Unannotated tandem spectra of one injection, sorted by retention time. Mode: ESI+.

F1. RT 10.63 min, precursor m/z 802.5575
{135.0446 [18] 195.1384 [24] 200.8276 [23] 233.1817 [22] 237.1110 [17] 244.1665 [24] 250.1449 [17] 293.1736 [32] 312.1869 [21] 313.1078 [18] 319.1412 [18] 335.2112 [17] 364.2033 [19] 365.1638 [17] 381.1260 [19] 385.1846 [21] 415.1701 [29] 453.2857 [18] 495.3712 [17] 509.3526 [19] 567.3895 [17] 606.3539 [17] 611.4000 [17] 685.4580 [19] 709.2029 [19] 741.5507 [20] 742.5291 [23] 745.4786 [40] 745.6006 [17] 747.0928 [19] 760.4808 [17] 761.0511 [17] 799.0640 [21] 799.6629 [17] 800.5832 [29] 802.5569 [100]}

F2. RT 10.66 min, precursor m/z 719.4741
{87.0433 [7] 111.0400 [7] 122.1143 [8] 128.9582 [9] 143.0703 [8] 151.0392 [8] 216.1558 [8] 235.0949 [8] 239.2308 [14] 261.1096 [7] 265.0717 [18] 265.2213 [7] 266.0701 [8] 291.2155 [8] 385.2156 [8] 403.1848 [8] 473.2648 [9] 526.7719 [8] 560.5629 [9] 578.5157 [7] 584.4392 [9] 607.3483 [8] 609.3549 [8] 623.4289 [8] 644.3472 [8] 655.2879 [8] 710.0923 [7] 715.5298 [17] 715.6174 [8] 715.8782 [8] 716.5073 [32] 717.4257 [11] 717.5168 [19] 717.5672 [10] 717.6210 [8] 719.4707 [100]}

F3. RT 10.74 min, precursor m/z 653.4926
{87.0450 [7] 115.1089 [8] 117.0920 [11] 133.0901 [10] 149.0956 [7] 165.0965 [9] 193.1464 [7] 209.1202 [8] 223.0930 [8] 241.2115 [6] 254.1343 [9] 267.0875 [12] 280.1057 [8] 308.2054 [7] 311.2841 [6] 320.1534 [9] 323.2911 [7] 357.2028 [9] 369.2237 [9] 372.2437 [7] 421.4239 [8] 423.2501 [7] 482.2859 [7] 537.2894 [8] 539.3973 [7] 555.2960 [6] 600.4195 [8] 609.4305 [7] 610.8250 [9] 639.0051 [9] 649.4383 [8] 649.5002 [8] 650.4628 [9] 651.4147 [14] 651.4519 [9] 653.4920 [100]}

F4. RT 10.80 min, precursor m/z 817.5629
{87.0470 [6] 108.0833 [8] 121.1037 [9] 124.0889 [6] 283.1263 [11] 284.1767 [8] 334.1765 [7] 340.2288 [7] 362.1593 [7] 368.1557 [7] 391.2066 [6] 408.1497 [7] 435.2068 [6] 444.3825 [6] 510.3025 [6] 515.3055 [6] 563.3622 [6] 600.4160 [7] 614.2261 [6] 644.4161 [8] 648.4001 [6] 706.5160 [9] 732.6304 [6] 756.5363 [10] 757.5629 [10] 758.5578 [7] 759.3683 [6] 761.5266 [8] 785.4170 [6] 808.1142 [7] 814.5308 [65] 815.0338 [33] 815.1173 [6] 815.5377 [49] 816.0409 [15] 817.5580 [100]}

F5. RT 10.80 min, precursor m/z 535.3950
{97.0663 [15] 99.0842 [16] 126.0514 [14] 138.0901 [11] 143.0965 [13] 160.0253 [10] 178.9732 [11] 208.9396 [14] 227.1949 [11] 237.2273 [13] 237.8186 [11] 249.1568 [13] 265.0594 [12] 265.1792 [13] 281.2938 [32] 282.0360 [10] 282.2769 [100] 283.2830 [17] 299.3013 [35] 299.3399 [11] 309.3168 [11] 310.3036 [10] 336.7997 [11] 343.1649 [10] 379.2964 [12] 379.7844 [10] 486.3161 [11] 492.3405 [14] 493.3408 [13] 493.5278 [11] 499.4323 [12] 528.0869 [11] 533.3206 [23] 533.3801 [15] 533.4257 [22] 535.3964 [57]}

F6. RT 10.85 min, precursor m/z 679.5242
{109.1069 [11] 215.1607 [13] 264.1415 [16] 279.1310 [36] 307.1982 [14] 308.2031 [13] 312.1488 [12] 322.1924 [19] 335.1953 [49] 336.1958 [13] 343.1287 [12] 353.2068 [17] 391.2579 [100] 410.2305 [16] 437.3438 [20] 450.3539 [14] 465.3321 [23] 465.4333 [19] 466.3303 [34] 483.3399 [16] 493.4448 [12] 497.0060 [14] 521.4053 [31] 567.4075 [33] 568.4042 [21] 595.4697 [25] 597.4724 [17] 623.3787 [17] 630.1190 [12] 663.4944 [12] 663.5763 [15] 674.5596 [15] 675.9337 [12] 677.4106 [59] 677.4594 [30] 679.5269 [33]}

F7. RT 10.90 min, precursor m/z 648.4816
{142.0023 [21] 177.0909 [51] 188.1134 [23] 190.1217 [43] 191.1279 [19] 193.8741 [20] 226.1255 [19] 227.1170 [20] 243.9397 [19] 245.1142 [30] 263.1298 [27] 265.1784 [29] 286.1422 [56] 286.1956 [21] 309.2065 [20] 322.1670 [33] 323.1643 [25] 332.1546 [19] 350.1590 [31] 360.2138 [38] 371.1637 [20] 378.2259 [100] 379.2346 [77] 380.2216 [20] 406.2180 [87] 407.2351 [23] 490.3584 [29] 505.3405 [20] 518.3444 [21] 536.3351 [26] 589.4517 [23] 645.4678 [23] 645.5043 [39] 646.4530 [26] 646.9658 [22] 648.4821 [93]}

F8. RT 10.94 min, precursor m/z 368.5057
{65.0137 [12] 85.1184 [25] 175.0741 [23] 183.2314 [29] 184.2296 [19] 185.9335 [16] 195.1429 [12] 199.2525 [15] 213.1627 [26] 220.1566 [27] 227.0027 [25] 227.1975 [25] 234.9826 [27] 243.2678 [21] 258.2872 [23] 265.2803 [31] 268.3003 [11] 281.2878 [25] 286.0595 [18] 286.9479 [12] 319.1233 [35] 324.3948 [100] 325.3976 [24] 366.3933 [20]}

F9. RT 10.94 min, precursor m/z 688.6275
{115.1347 [7] 123.0705 [8] 132.1332 [7] 134.1220 [7] 218.1611 [8] 253.2318 [7] 265.1669 [8] 273.7531 [7] 282.0787 [7] 306.2289 [8] 313.2473 [34] 340.3778 [8] 412.3562 [7] 446.3149 [7] 466.4029 [8] 513.4539 [7] 549.6465 [8] 553.5076 [18] 554.5071 [8] 557.5989 [7] 566.4978 [7] 576.4808 [31] 614.7520 [7] 619.6616 [11] 629.6193 [7] 632.6110 [7] 633.5966 [7] 647.5447 [7] 678.6027 [8] 685.5151 [9] 685.5802 [18] 685.7316 [9] 686.5947 [16] 686.6528 [22] 686.7114 [11] 688.6273 [100]}

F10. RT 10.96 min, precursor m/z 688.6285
{61.9911 [14] 95.1098 [12] 97.0880 [13] 117.1187 [11] 125.0281 [12] 233.2186 [12] 263.2574 [11] 274.8764 [12] 295.1631 [11] 295.2144 [11] 313.2502 [16] 314.2540 [10] 326.2737 [11] 334.2003 [12] 446.3181 [14] 448.4349 [11] 464.3186 [17] 467.3176 [12] 468.5183 [12] 471.4579 [11] 480.7325 [11] 483.4914 [11] 488.4747 [11] 517.2865 [11] 553.5129 [39] 554.5170 [30] 576.4775 [34] 577.4818 [13] 578.5343 [23] 685.5824 [24] 685.6747 [16] 686.3424 [13] 686.5656 [12] 686.5996 [25] 686.6450 [19] 688.6294 [100]}

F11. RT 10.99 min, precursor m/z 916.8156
{213.0349 [10] 215.1935 [7] 217.9760 [7] 237.0993 [6] 254.1278 [6] 316.3306 [7] 360.2540 [8] 378.2754 [9] 379.2760 [9] 394.2819 [6] 396.2939 [6] 398.2475 [6] 420.3150 [6] 465.4070 [6] 489.4102 [6] 499.4364 [7] 551.4935 [8] 553.5140 [7] 600.5589 [6] 637.5508 [6] 690.9324 [8] 716.6757 [6] 750.6536 [7] 827.9233 [8] 838.9663 [7] 855.7928 [6] 856.8007 [9] 873.2922 [7] 891.1434 [6] 899.5076 [7] 911.8149 [6] 912.8482 [9] 912.9869 [6] 913.9233 [6] 914.7983 [32] 916.8169 [100]}

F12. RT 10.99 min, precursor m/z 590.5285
{89.0795 [15] 90.9980 [16] 118.1190 [15] 138.9398 [12] 155.1861 [12] 186.1660 [14] 284.9709 [14] 291.2818 [15] 294.0569 [13] 310.3829 [14] 342.2840 [15] 345.2773 [13] 345.3548 [12] 367.2537 [17] 372.2350 [16] 409.3456 [16] 419.3252 [12] 423.6845 [15] 434.4286 [15] 439.2571 [12] 447.3485 [22] 479.4379 [16] 522.2216 [13] 531.5357 [13] 568.5909 [13] 572.3947 [12] 587.6768 [100] 587.7603 [12] 588.5098 [12] 588.6783 [92] 590.5217 [18]}

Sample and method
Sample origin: Staphylococcus aureus
Instrument: maXis
Preparation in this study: Isolates grown on Todd Hewitt agar plates, extracted and analyzed by LC-MS on a maXis qTOF.
Material: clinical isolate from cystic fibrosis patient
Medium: Todd Hewitt agar
Project: CF Strains Todd Hewitt Agar
Keywords: Cystic fibrosis, bacterial isolates
